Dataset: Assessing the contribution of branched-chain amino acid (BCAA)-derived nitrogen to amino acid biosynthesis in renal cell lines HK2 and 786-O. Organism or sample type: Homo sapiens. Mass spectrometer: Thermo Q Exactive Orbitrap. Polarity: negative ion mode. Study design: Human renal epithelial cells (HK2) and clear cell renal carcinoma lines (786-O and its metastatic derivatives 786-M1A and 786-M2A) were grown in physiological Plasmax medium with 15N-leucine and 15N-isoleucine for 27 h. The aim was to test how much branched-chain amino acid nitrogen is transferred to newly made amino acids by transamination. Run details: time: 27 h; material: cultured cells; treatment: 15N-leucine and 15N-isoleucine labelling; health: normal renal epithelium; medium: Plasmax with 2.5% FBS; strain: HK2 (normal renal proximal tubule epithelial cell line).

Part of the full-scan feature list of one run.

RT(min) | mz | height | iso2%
21.66 | 123.902 | 7.8e5 | -
21.66 | 125.900 | 2.8e5 | -
21.68 | 85.029 | 2.0e5 | -
21.70 | 76.970 | 1.6e5 | -
21.70 | 171.968 | 5.7e4 | -
21.73 | 129.092 | 5.2e5 | -
21.73 | 98.024 | 2.6e5 | -
21.75 | 107.934 | 5.6e5 | -
21.77 | 157.123 | 9.8e5 | -
21.77 | 248.973 | 3.3e5 | -
21.79 | 205.159 | 3.0e5 | -
21.81 | 76.970 | 1.5e5 | -
21.90 | 144.975 | 5.2e5 | -
21.92 | 157.123 | 8.9e5 | -
21.92 | 129.092 | 5.6e5 | -
21.92 | 83.036 | 7.5e4 | -
21.92 | 341.868 | 6.2e4 | -
21.96 | 146.965 | 9.3e5 | -
22.05 | 157.123 | 9.1e5 | -
22.05 | 146.965 | 9.0e5 | -
22.05 | 129.092 | 5.1e5 | -
22.11 | 414.846 | 5.7e4 | -
22.14 | 118.918 | 1.2e5 | -
22.16 | 84.009 | 5.0e5 | -
22.18 | 76.970 | 1.4e5 | -
22.20 | 288.886 | 1.0e5 | -
22.22 | 157.123 | 9.0e5 | -
22.24 | 129.092 | 5.4e5 | -
22.26 | 96.969 | 4.9e5 | -
22.33 | 116.928 | 4.0e5 | -
22.35 | 107.934 | 6.4e5 | -
22.35 | 96.969 | 4.4e5 | -
22.38 | 146.965 | 8.7e5 | -
22.38 | 144.975 | 4.9e5 | -
22.40 | 121.029 | 6.6e5 | -
22.42 | 157.123 | 9.6e5 | -
22.46 | 85.029 | 2.1e5 | -
22.48 | 116.928 | 4.7e5 | -
22.55 | 76.970 | 1.5e5 | -
22.59 | 311.891 | 7.8e4 | -
22.59 | 417.855 | 7.3e4 | -
22.61 | 129.092 | 5.3e5 | -
22.64 | 146.965 | 8.6e5 | -
22.70 | 144.975 | 4.9e5 | -
22.70 | 76.970 | 1.5e5 | -
22.70 | 291.894 | 1.1e5 | -
22.72 | 96.969 | 3.7e5 | -
22.72 | 98.024 | 2.4e5 | -
22.85 | 76.970 | 1.5e5 | -
22.90 | 98.024 | 2.4e5 | -
22.92 | 107.934 | 5.8e5 | -
22.94 | 129.092 | 5.3e5 | -
22.96 | 146.024 | 1.8e5 | -
23.00 | 76.970 | 1.5e5 | -
23.05 | 118.918 | 9.4e4 | -
23.11 | 123.902 | 7.7e5 | -
23.11 | 129.092 | 5.5e5 | -
23.11 | 144.975 | 4.9e5 | -
23.11 | 116.928 | 3.0e5 | -
23.11 | 76.970 | 1.5e5 | -
23.17 | 157.123 | 9.5e5 | -
23.17 | 95.980 | 2.4e5 | -
23.28 | 116.928 | 3.6e5 | -
23.35 | 76.970 | 1.6e5 | -
23.39 | 157.123 | 9.5e5 | -
23.39 | 138.019 | 5.3e5 | -
23.39 | 94.993 | 2.1e5 | -
23.43 | 115.003 | 8.8e4 | -
23.46 | 118.918 | 6.4e4 | -
23.50 | 144.975 | 4.7e5 | -
23.50 | 98.024 | 2.3e5 | -
23.56 | 96.969 | 3.1e5 | -
23.56 | 94.993 | 1.9e5 | -
23.61 | 103.999 | 2.2e5 | -
23.61 | 114.936 | 2.2e5 | -
23.63 | 138.019 | 5.4e5 | -
23.65 | 107.934 | 5.7e5 | -
23.65 | 116.928 | 2.6e5 | -
23.69 | 157.123 | 9.0e5 | -
23.69 | 94.993 | 1.8e5 | -
23.74 | 96.969 | 2.9e5 | -
23.74 | 76.970 | 1.5e5 | -
23.87 | 94.993 | 1.5e5 | -
23.91 | 146.965 | 6.9e5 | -
23.91 | 103.999 | 2.3e5 | -
23.97 | 157.123 | 9.5e5 | -
24.00 | 76.970 | 1.6e5 | -
24.06 | 157.123 | 9.2e5 | -
24.06 | 103.999 | 2.7e5 | -
24.08 | 107.934 | 5.3e5 | -
24.08 | 144.975 | 4.6e5 | -
24.10 | 121.029 | 6.4e5 | -
24.10 | 94.993 | 1.3e5 | -
24.17 | 157.123 | 1.0e6 | -
24.17 | 103.999 | 2.8e5 | -
24.19 | 96.969 | 2.9e5 | -
24.21 | 138.019 | 5.2e5 | -
24.23 | 146.965 | 6.4e5 | -
24.32 | 116.928 | 3.7e5 | -
24.32 | 98.024 | 2.3e5 | -
